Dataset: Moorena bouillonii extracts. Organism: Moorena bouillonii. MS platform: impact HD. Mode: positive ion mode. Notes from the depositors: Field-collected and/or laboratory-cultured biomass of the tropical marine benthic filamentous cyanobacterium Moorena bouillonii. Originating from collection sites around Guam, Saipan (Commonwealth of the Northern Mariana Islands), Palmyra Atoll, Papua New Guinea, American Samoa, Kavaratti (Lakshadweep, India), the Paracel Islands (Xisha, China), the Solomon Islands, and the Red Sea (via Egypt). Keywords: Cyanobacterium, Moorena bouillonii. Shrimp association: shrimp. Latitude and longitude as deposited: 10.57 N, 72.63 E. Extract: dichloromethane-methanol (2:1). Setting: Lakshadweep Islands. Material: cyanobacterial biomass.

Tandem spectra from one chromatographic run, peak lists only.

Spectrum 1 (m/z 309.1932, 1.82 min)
<mz_array>81.038 95.055 107.058 109.075 121.075 123.054 125.071 131.060 135.093 137.072 138.106 140.082 144.078 149.072 149.109 163.090 165.106 166.103 184.112 189.058 193.993 199.045 207.081 208.082 211.047 217.060 229.057 233.175 235.114 245.033 250.204 251.204 268.214 269.217 291.183 307.149</mz_array>
<intensity_array>9 7 11 6 10 5 4 4 12 5 5 9 14 10 4 9 5 6 9 5 6 5 100 8 8 6 9 8 4 6 23 7 83 9 5 19</intensity_array>

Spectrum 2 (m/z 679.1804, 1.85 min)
<mz_array>121.075 157.056 159.052 173.017 184.024 195.034 201.015 201.052 202.053 213.052 241.049 357.094 358.100 359.093 383.076 384.076 385.092 387.088 393.073 395.071 401.088 402.091 421.071 423.066 423.113 441.122 585.158 586.162 587.156 621.135 622.140 623.134 624.139 625.132 663.165 679.180</mz_array>
<intensity_array>51 34 11 11 81 10 18 100 9 17 13 46 10 12 46 9 30 10 34 21 59 11 20 11 9 18 57 20 30 64 23 48 14 10 9 18</intensity_array>

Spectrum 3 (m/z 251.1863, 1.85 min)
<mz_array>79.022 81.037 83.054 91.024 93.040 94.044 95.056 105.005 107.057 109.071 117.042 121.077 123.089 133.081 135.095 137.003 145.076 148.053 153.107 203.041 210.074 211.053 211.078 217.058 224.093 225.098 229.057 247.071</mz_array>
<intensity_array>11 5 7 7 10 5 9 17 12 4 4 4 5 5 7 3 5 20 6 5 100 4 4 9 5 23 7 13</intensity_array>

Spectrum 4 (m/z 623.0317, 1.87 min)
<mz_array>269.923 289.932 290.916 331.945 333.940 351.953 353.947 373.957 393.963 413.971 415.967 455.984 457.978 475.990 477.985 478.984 540.004 541.006 558.017 623.032</mz_array>
<intensity_array>4 7 4 13 4 9 4 4 20 14 11 18 7 19 37 4 98 10 29 100</intensity_array>

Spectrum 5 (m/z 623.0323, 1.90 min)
<mz_array>269.924 287.937 289.932 290.916 291.926 331.945 333.939 351.952 353.947 373.956 393.964 395.960 413.972 415.967 455.983 457.980 475.990 477.986 478.985 540.004 541.007 558.015 623.031</mz_array>
<intensity_array>4 4 7 4 4 11 4 10 4 5 22 4 13 12 17 6 22 34 4 92 11 30 100</intensity_array>

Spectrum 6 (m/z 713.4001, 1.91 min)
<mz_array>124.088 145.077 164.086 249.116 272.150 282.098 326.167 345.162 346.158 356.136 359.178 360.170 370.157 377.187 378.187 388.168 391.205 409.215 410.215 536.255 550.275 551.281 568.289 569.293 582.304 583.306 600.315 601.317 633.196 677.188 679.194 681.372 682.371 711.158 711.383 713.400</mz_array>
<intensity_array>4 1 3 1 2 1 2 4 2 1 4 1 2 10 1 3 3 18 3 3 5 2 10 4 21 9 9 4 2 4 2 7 4 1 1 100</intensity_array>

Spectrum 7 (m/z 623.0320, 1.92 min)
<mz_array>269.925 287.936 289.932 290.917 291.927 331.944 351.952 353.947 373.958 393.964 395.960 413.971 415.968 455.983 457.979 475.991 477.985 478.983 540.004 541.006 558.015 623.032</mz_array>
<intensity_array>4 4 7 4 4 11 8 4 4 22 4 12 12 19 6 21 34 4 92 10 29 100</intensity_array>

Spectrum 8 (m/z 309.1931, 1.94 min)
<mz_array>79.020 95.054 105.040 107.057 118.990 130.977 166.098 171.056 192.074 206.974 207.081 208.086 247.071 250.201 268.213 307.145</mz_array>
<intensity_array>5 10 6 6 7 6 5 7 5 5 100 9 7 15 20 8</intensity_array>

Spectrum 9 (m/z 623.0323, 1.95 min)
<mz_array>125.965 269.924 289.932 290.916 291.928 331.945 333.940 351.952 353.947 373.958 393.964 395.960 413.971 415.967 455.983 457.979 475.990 477.986 478.983 540.004 541.007 558.016 623.031</mz_array>
<intensity_array>4 4 5 4 4 11 4 7 4 4 21 4 13 12 16 6 19 32 4 87 10 27 100</intensity_array>

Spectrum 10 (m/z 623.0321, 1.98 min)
<mz_array>269.924 274.920 289.932 290.916 291.929 329.948 331.944 351.952 353.948 373.957 393.964 395.960 413.971 415.967 455.983 457.979 475.990 477.986 478.984 540.004 541.005 558.015 623.031</mz_array>
<intensity_array>4 4 6 4 4 4 12 9 4 4 22 4 16 13 19 7 20 34 4 92 10 31 100</intensity_array>

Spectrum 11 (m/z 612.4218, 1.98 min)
<mz_array>84.997 100.083 101.088 103.010 156.116 171.081 172.084 199.078 200.083 224.147 298.191 326.187 327.190 328.194 343.171 439.274</mz_array>
<intensity_array>38 33 2 4 19 29 4 42 6 7 13 100 17 3 2 3</intensity_array>

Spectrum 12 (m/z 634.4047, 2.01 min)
<mz_array>154.060 156.116 224.148 225.150 239.074 240.080 246.132 264.142 277.177 355.252 366.180 367.184 368.187 377.239 379.214 479.270 480.274 513.297 514.301 632.385 634.404</mz_array>
<intensity_array>1 4 13 3 61 4 6 2 2 4 48 11 3 2 3 20 5 2 1 2 100</intensity_array>
